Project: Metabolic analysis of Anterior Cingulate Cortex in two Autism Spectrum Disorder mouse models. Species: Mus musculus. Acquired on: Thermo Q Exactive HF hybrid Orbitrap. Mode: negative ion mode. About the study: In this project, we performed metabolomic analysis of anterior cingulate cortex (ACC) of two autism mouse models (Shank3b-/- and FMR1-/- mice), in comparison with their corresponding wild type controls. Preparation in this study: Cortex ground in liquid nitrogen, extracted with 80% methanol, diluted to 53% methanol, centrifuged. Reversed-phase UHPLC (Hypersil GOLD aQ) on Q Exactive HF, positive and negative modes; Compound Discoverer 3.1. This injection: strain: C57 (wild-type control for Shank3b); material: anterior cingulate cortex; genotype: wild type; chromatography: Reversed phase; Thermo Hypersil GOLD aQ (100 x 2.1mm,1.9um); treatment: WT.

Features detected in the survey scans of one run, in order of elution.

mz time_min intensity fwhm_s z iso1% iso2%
115.9232 8.81 2.4e5 3 - - -
116.9312 8.81 1.6e5 4 - - -
115.9448 8.83 1.5e5 2 - - -
189.1137 8.85 9.4e4 4 - - -
235.9882 8.87 1.4e5 6 - - -
115.9432 8.91 2.4e5 8 1 13 -
236.0384 8.91 1.9e5 15 - - -
116.9513 8.91 1.7e5 6 - - -
115.8997 8.91 1.5e5 1 - - -
235.9124 8.91 1.3e5 3 - - -
116.9073 8.91 1.2e5 1 - - -
826.0771 8.91 9.3e4 3 - - -
991.8942 8.91 1.4e5 5 - - -
991.6942 8.92 2.2e5 4 - - -
116.9309 8.92 1.5e5 6 - - -
235.0402 8.92 1.5e5 7 - - -
1253.5974 8.92 1.4e5 4 2 119 -
1239.1181 8.92 4.7e5 5 - - -
991.2937 8.92 1.4e5 5 1 38 -
991.4937 8.93 1.9e5 5 - - -
235.9083 8.93 1.8e5 8 - - -
116.9056 8.93 1.7e5 5 - - -
236.0357 8.93 1.1e5 2 - - -
326.0210 8.94 1.9e5 4 - - -
235.9631 8.94 1.4e5 5 - - -
325.0236 8.94 1.3e5 4 - - -
992.0947 8.94 1.1e5 4 - - -
288.2188 8.95 1.6e5 6 - - -
235.9874 8.95 1.1e5 8 - - -
150.0646 8.96 4.9e5 5 - - -
185.1187 8.97 2.0e5 6 - - -
273.1286 8.98 1.1e5 4 - - -
115.9161 8.98 1.1e5 2 - - -
115.8995 8.99 1.8e5 1 - - -
235.9119 8.99 1.4e5 5 - - -
116.9321 8.99 1.3e5 8 - - -
116.9071 8.99 1.3e5 5 - - -
115.9249 8.99 1.3e5 13 - - -
236.0423 9.00 1.7e5 4 - - -
1186.6036 9.01 1.1e5 4 - - -
